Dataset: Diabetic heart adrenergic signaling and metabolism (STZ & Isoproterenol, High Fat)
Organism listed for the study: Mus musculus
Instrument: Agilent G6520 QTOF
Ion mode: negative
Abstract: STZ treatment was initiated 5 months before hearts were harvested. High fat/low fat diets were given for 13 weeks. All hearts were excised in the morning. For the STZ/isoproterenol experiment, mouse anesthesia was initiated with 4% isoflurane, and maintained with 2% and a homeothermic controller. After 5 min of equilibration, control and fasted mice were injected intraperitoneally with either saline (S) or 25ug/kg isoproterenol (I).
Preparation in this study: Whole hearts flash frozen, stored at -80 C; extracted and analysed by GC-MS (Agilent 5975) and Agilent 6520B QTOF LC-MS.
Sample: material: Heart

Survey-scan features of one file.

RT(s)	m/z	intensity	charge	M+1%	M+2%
856	403.168	6.7e2	-	-	-
856	216.902	6.4e2	-	-	-
857	530.288	1.0e3	-	-	-
857	442.111	9.6e2	-	-	-
857	446.228	9.3e2	-	-	-
857	1121.969	6.9e2	-	-	-
858	477.247	1.0e3	-	-	-
858	637.319	9.6e2	-	-	-
858	195.894	8.3e2	-	-	-
859	347.192	1.2e3	-	-	-
859	116.952	1.2e3	-	-	-
859	365.210	8.6e2	-	-	-
859	711.908	6.3e2	-	-	-
860	475.273	1.1e3	-	-	-
860	233.034	1.0e3	-	-	-
860	486.236	8.0e2	-	-	-
860	431.158	7.9e2	-	-	-
860	406.228	7.3e2	-	-	-
860	419.252	7.2e2	-	-	-
861	448.253	8.5e2	-	-	-
861	257.909	8.2e2	-	-	-
861	699.337	8.0e2	-	-	-
861	431.255	6.9e2	-	-	-
862	304.153	8.9e2	-	-	-
862	471.243	8.9e2	-	-	-
862	516.264	8.0e2	-	-	-
862	421.205	6.9e2	-	-	-
862	235.096	6.3e2	-	-	-
863	472.228	1.2e3	-	-	-
863	275.086	1.0e3	-	-	-
863	155.936	1.0e3	-	-	-
863	270.883	9.3e2	-	-	-
863	255.807	8.7e2	-	-	-
863	445.230	7.0e2	-	-	-
863	518.259	6.7e2	-	-	-
863	618.323	6.4e2	-	-	-
864	138.930	1.0e3	-	-	-
864	474.252	9.2e2	-	-	-
864	544.268	7.7e2	-	-	-
864	511.281	7.6e2	-	-	-
865	341.013	8.8e2	-	-	-
865	293.873	8.7e2	-	-	-
865	304.045	7.8e2	-	-	-
865	257.912	7.0e2	-	-	-
866	217.086	8.8e2	-	-	-
866	361.166	7.9e2	-	-	-
866	465.241	7.8e2	-	-	-
866	318.129	6.7e2	-	-	-
866	311.885	6.5e2	-	-	-
866	591.297	6.3e2	-	-	-
867	252.999	1.1e3	-	-	-
867	531.265	8.7e2	-	-	-
867	317.077	8.5e2	-	-	-
867	248.032	7.5e2	-	-	-
867	514.267	6.3e2	-	-	-
868	270.888	8.7e2	-	-	-
868	291.086	8.3e2	-	-	-
868	458.194	7.1e2	-	-	-
868	177.021	6.7e2	-	-	-
869	312.885	9.6e2	-	-	-
869	436.254	6.4e2	-	-	-
870	530.284	1.1e3	-	-	-
870	486.226	9.5e2	-	-	-
870	390.110	7.9e2	-	-	-
870	402.977	7.7e2	-	-	-
870	235.906	7.7e2	-	-	-
870	693.937	6.4e2	-	-	-
870	120.028	6.4e2	-	-	-
871	448.254	1.1e3	-	-	-
871	991.909	7.8e2	-	-	-
871	591.304	7.3e2	-	-	-
872	331.086	9.1e2	-	-	-
872	506.266	7.7e2	-	-	-
873	195.019	9.7e2	-	-	-
873	299.802	7.8e2	-	-	-
873	259.965	7.0e2	-	-	-
874	529.265	1.2e3	-	-	-
874	460.219	8.4e2	-	-	-
874	404.212	8.3e2	-	-	-
874	420.209	7.1e2	-	-	-
875	365.204	9.2e2	-	-	-
875	346.074	8.9e2	-	-	-
875	316.049	8.5e2	-	-	-
875	195.892	8.3e2	-	-	-
875	938.958	7.8e2	-	-	-
875	636.329	7.4e2	-	-	-
875	618.315	7.2e2	-	-	-
875	671.316	6.9e2	-	-	-
876	418.213	1.1e3	-	-	-
876	476.296	1.0e3	-	-	-
876	406.226	8.1e2	-	-	-
876	521.085	7.1e2	-	-	-
876	619.311	7.0e2	1	58	-
877	418.218	1.0e3	-	-	-
877	196.981	7.7e2	-	-	-
877	419.256	6.7e2	-	-	-
877	288.052	6.4e2	-	-	-
878	673.335	1.1e3	-	-	-
878	177.025	8.8e2	-	-	-
878	675.330	7.7e2	-	-	-
879	257.804	7.7e2	-	-	-
879	294.872	7.0e2	-	-	-
879	401.176	6.7e2	-	-	-
879	639.292	6.3e2	-	-	-
880	448.244	1.2e3	-	-	-
880	331.090	1.1e3	-	-	-
880	253.005	1.0e3	-	-	-
880	391.237	9.1e2	-	-	-
880	531.265	8.0e2	-	-	-
880	318.129	7.0e2	-	-	-
881	505.252	1.2e3	-	-	-
881	504.267	1.1e3	-	-	-
881	262.992	1.1e3	-	-	-
881	290.890	8.3e2	-	-	-
881	514.263	7.7e2	-	-	-
881	543.271	6.5e2	-	-	-
882	389.111	7.5e2	-	-	-
882	485.251	6.6e2	-	-	-
883	661.340	8.5e2	-	-	-
883	406.223	8.2e2	-	-	-
883	545.260	7.3e2	-	-	-
884	276.034	1.2e3	-	-	-
884	317.081	8.4e2	-	-	-
884	474.242	8.0e2	-	-	-
884	256.941	7.3e2	-	-	-
884	195.796	7.1e2	-	-	-
884	618.322	7.0e2	-	-	-
885	195.020	8.3e2	-	-	-
885	402.125	6.4e2	-	-	-
886	530.291	1.2e3	-	-	-
886	527.250	7.6e2	-	-	-
887	465.243	7.8e2	-	-	-
888	289.051	1.0e3	-	-	-
888	448.250	1.0e3	-	-	-
888	502.235	9.8e2	-	-	-
888	364.218	8.8e2	-	-	-
888	212.915	6.4e2	-	-	-
889	276.032	1.0e3	-	-	-
889	188.927	8.5e2	-	-	-
889	519.262	7.8e2	-	-	-
890	270.885	9.5e2	-	-	-
890	138.929	9.1e2	-	-	-
891	262.988	1.0e3	-	-	-
891	341.010	8.7e2	-	-	-
891	547.275	7.3e2	-	-	-
892	347.193	1.1e3	-	-	-
892	531.261	9.4e2	-	-	-
892	591.295	8.1e2	-	-	-
892	391.243	7.1e2	-	-	-
892	346.862	6.6e2	-	-	-
893	442.115	9.2e2	-	-	-
894	443.115	9.9e2	-	-	-
894	531.272	9.4e2	-	-	-
894	418.209	9.0e2	-	-	-
894	431.151	6.5e2	-	-	-
895	450.285	1.2e3	-	-	-
895	402.125	8.9e2	-	-	-
895	257.911	7.5e2	-	-	-
895	304.048	7.2e2	-	-	-
895	270.892	7.1e2	-	-	-
896	331.084	1.0e3	-	-	-
896	516.259	8.0e2	-	-	-
896	275.084	7.7e2	-	-	-
896	318.127	7.0e2	-	-	-
896	527.251	6.5e2	-	-	-
896	392.214	6.3e2	-	-	-
897	448.244	1.1e3	-	-	-
897	474.241	9.2e2	-	-	-
897	389.104	8.8e2	-	-	-
897	404.213	8.4e2	-	-	-
897	132.858	8.1e2	-	-	-
897	430.223	7.3e2	-	-	-
898	502.240	9.2e2	-	-	-
898	192.056	7.1e2	-	-	-
899	262.991	1.2e3	-	-	-
899	419.191	1.1e3	-	-	-
900	499.258	9.6e2	-	-	-
900	446.228	8.8e2	-	-	-
900	636.325	8.7e2	-	-	-
900	465.224	7.9e2	-	-	-
900	525.309	7.5e2	-	-	-
900	195.799	6.3e2	-	-	-
901	405.133	1.1e3	-	-	-
901	637.318	1.1e3	-	-	-
901	208.057	8.5e2	-	-	-
901	259.906	7.9e2	-	-	-
901	420.219	7.7e2	-	-	-
901	415.151	7.5e2	-	-	-
901	636.334	6.8e2	-	-	-
901	197.949	6.6e2	-	-	-
902	116.919	9.0e2	-	-	-
902	486.234	8.6e2	-	-	-
902	248.030	7.8e2	-	-	-
903	233.029	1.2e3	-	-	-
903	673.334	1.1e3	-	-	-
903	278.137	1.0e3	-	-	-
903	141.005	8.7e2	-	-	-
903	406.228	8.6e2	-	-	-
903	643.327	7.9e2	-	-	-
903	548.266	6.5e2	-	-	-
904	321.178	9.1e2	-	-	-
904	293.876	7.5e2	-	-	-
904	417.158	7.1e2	-	-	-
906	443.108	1.2e3	-	-	-
906	502.242	8.9e2	-	-	-
906	361.171	7.6e2	-	-	-
907	256.942	7.6e2	-	-	-
907	431.156	7.6e2	-	-	-
907	299.803	6.9e2	-	-	-
907	288.047	6.6e2	-	-	-
907	235.909	6.6e2	-	-	-
907	543.266	6.5e2	-	-	-
907	507.218	6.4e2	-	-	-
907	458.198	6.3e2	-	-	-
909	290.888	8.8e2	-	-	-
909	177.024	8.8e2	-	-	-
910	582.340	1.1e3	-	-	-
910	663.328	7.2e2	-	-	-
910	639.300	7.1e2	-	-	-
910	492.277	6.4e2	-	-	-
911	519.258	7.4e2	-	-	-
911	528.255	7.2e2	-	-	-
911	618.321	6.4e2	-	-	-
912	472.224	1.2e3	-	-	-
912	404.209	8.4e2	-	-	-
913	502.233	9.8e2	-	-	-
913	531.269	9.0e2	-	-	-
913	289.052	8.8e2	-	-	-
913	446.227	8.7e2	-	-	-
913	619.314	8.0e2	-	-	-
913	661.345	7.2e2	-	-	-
913	521.087	6.9e2	-	-	-
914	984.953	6.5e2	-	-	-
915	274.866	9.8e2	-	-	-
915	485.243	7.5e2	-	-	-
916	477.243	1.1e3	-	-	-
916	505.251	1.0e3	-	-	-
916	607.350	9.3e2	-	-	-
916	828.955	8.7e2	-	-	-
916	270.890	8.7e2	-	-	-
916	525.316	8.3e2	-	-	-
916	442.113	8.2e2	-	-	-
917	365.208	1.0e3	1	36	-
917	196.981	9.6e2	-	-	-
917	418.213	8.6e2	-	-	-
917	402.980	8.6e2	-	-	-
917	591.303	8.1e2	-	-	-
917	257.803	8.0e2	-	-	-
917	316.044	7.6e2	-	-	-
917	464.253	7.2e2	-	-	-
917	261.111	6.9e2	-	-	-
917	544.281	6.7e2	-	-	-
917	255.804	6.7e2	-	-	-
917	288.050	7.7e2	-	-	-
917	346.072	7.0e2	-	-	-
918	389.104	7.2e2	-	-	-
918	583.316	6.5e2	-	-	-
918	409.258	6.3e2	-	-	-
919	490.265	1.2e3	-	-	-
919	405.141	1.1e3	-	-	-
919	283.246	8.7e2	-	-	-
919	294.873	8.3e2	-	-	-
919	291.081	8.2e2	-	-	-
919	431.258	7.7e2	-	-	-
919	212.916	7.4e2	-	-	-
919	390.108	7.2e2	-	-	-
919	235.095	6.3e2	-	-	-
920	275.037	7.0e2	-	-	-
921	331.084	1.0e3	-	-	-
921	195.021	6.3e2	-	-	-
922	472.226	1.1e3	-	-	-
922	276.036	1.0e3	-	-	-
922	624.375	6.3e2	-	-	-
923	490.270	1.1e3	-	-	-
923	516.269	7.3e2	-	-	-
923	436.257	7.1e2	-	-	-
924	637.324	1.0e3	-	-	-
924	402.114	8.1e2	-	-	-
924	661.338	8.1e2	-	-	-
924	431.252	7.7e2	-	-	-
924	547.275	7.5e2	-	-	-
924	328.937	6.5e2	-	-	-
925	673.330	1.2e3	1	44	-
925	361.167	7.5e2	-	-	-
926	502.245	7.6e2	-	-	-
926	176.883	7.3e2	-	-	-
926	318.240	6.8e2	-	-	-
926	636.331	6.4e2	-	-	-
927	347.193	9.9e2	-	-	-
927	304.152	8.7e2	-	-	-
927	579.306	8.2e2	-	-	-
927	248.035	8.1e2	-	-	-
927	256.944	7.1e2	-	-	-
927	120.026	6.8e2	-	-	-
927	415.155	6.3e2	-	-	-
928	464.248	9.3e2	-	-	-
929	531.262	8.2e2	-	-	-
929	235.907	6.6e2	-	-	-
930	255.806	7.0e2	-	-	-
931	448.249	1.2e3	-	-	-
931	418.215	9.0e2	-	-	-
932	275.088	1.1e3	-	-	-
932	317.076	9.3e2	-	-	-
932	531.272	9.2e2	-	-	-
932	431.159	6.9e2	-	-	-
932	442.124	6.8e2	-	-	-
933	233.031	1.1e3	-	-	-
933	532.283	9.3e2	-	-	-
933	289.055	8.3e2	-	-	-
933	248.959	7.6e2	-	-	-
933	304.045	7.5e2	-	-	-
934	297.805	9.9e2	-	-	-
934	499.251	9.4e2	-	-	-
934	460.279	8.2e2	-	-	-
934	458.199	6.6e2	-	-	-
935	289.892	1.2e3	-	-	-
935	257.910	9.9e2	-	-	-
936	459.279	1.2e3	-	-	-
936	278.137	1.2e3	-	-	-
936	404.210	9.8e2	-	-	-
936	603.932	8.9e2	-	-	-
936	403.158	6.4e2	-	-	-
937	365.208	1.2e3	-	-	-
937	477.244	1.2e3	-	-	-
937	276.034	1.0e3	-	-	-
937	402.119	8.8e2	-	-	-
937	259.966	8.1e2	-	-	-
937	271.083	7.0e2	-	-	-
938	326.008	1.0e3	-	-	-
938	235.098	7.1e2	-	-	-
939	262.990	1.2e3	-	-	-
939	329.076	1.1e3	-	-	-
939	235.905	7.8e2	-	-	-
940	443.111	9.6e2	-	-	-
940	316.047	9.3e2	-	-	-
940	465.235	8.5e2	-	-	-
940	546.288	7.6e2	-	-	-
940	984.961	6.9e2	-	-	-
940	409.262	6.8e2	-	-	-
941	275.090	1.1e3	-	-	-
941	448.244	9.7e2	-	-	-
941	637.316	9.3e2	-	-	-
942	502.236	1.0e3	-	-	-
943	418.212	1.2e3	-	-	-
943	331.088	9.8e2	-	-	-
943	257.908	9.1e2	-	-	-
943	391.229	7.2e2	-	-	-
943	360.118	7.0e2	-	-	-
943	208.057	6.7e2	-	-	-
944	432.247	1.1e3	-	-	-
944	607.351	9.0e2	-	-	-
944	216.902	7.3e2	-	-	-
944	591.303	7.1e2	-	-	-
944	176.885	7.0e2	-	-	-
945	304.151	9.5e2	-	-	-
945	516.269	9.3e2	-	-	-
946	502.245	9.0e2	-	-	-
946	511.272	6.7e2	-	-	-
947	212.915	6.9e2	-	-	-
947	256.946	6.7e2	-	-	-
947	675.326	6.6e2	-	-	-
947	663.315	6.6e2	-	-	-
948	341.014	9.5e2	-	-	-
948	274.863	8.8e2	-	-	-
948	219.831	7.7e2	-	-	-
949	366.869	1.2e3	-	-	-
949	448.252	1.1e3	-	-	-
949	527.255	8.4e2	-	-	-
949	172.818	8.2e2	-	-	-
949	518.262	8.2e2	-	-	-
949	270.887	7.9e2	-	-	-
949	699.347	7.0e2	1	44	-
949	451.280	6.3e2	-	-	-
950	405.137	1.1e3	-	-	-
950	465.224	9.8e2	-	-	-
950	317.075	8.8e2	-	-	-
950	485.246	6.7e2	-	-	-
951	347.190	9.7e2	-	-	-
951	389.103	9.2e2	-	-	-
951	464.252	8.9e2	-	-	-
951	132.859	8.2e2	-	-	-
951	391.236	7.2e2	-	-	-
952	671.308	9.9e2	-	-	-
952	402.112	9.8e2	-	-	-
952	431.253	7.9e2	-	-	-
952	177.027	7.6e2	-	-	-
952	259.961	7.0e2	-	-	-
953	502.235	8.0e2	-	-	-
954	160.830	8.8e2	-	-	-
954	311.887	8.4e2	-	-	-
954	208.054	6.8e2	-	-	-
955	637.323	1.0e3	-	-	-
955	639.292	7.6e2	-	-	-
955	492.292	7.2e2	-	-	-
955	525.315	6.5e2	-	-	-
956	663.329	7.3e2	-	-	-
956	415.257	7.2e2	-	-	-
956	195.892	7.0e2	-	-	-
957	270.888	8.9e2	-	-	-
958	195.019	7.6e2	-	-	-
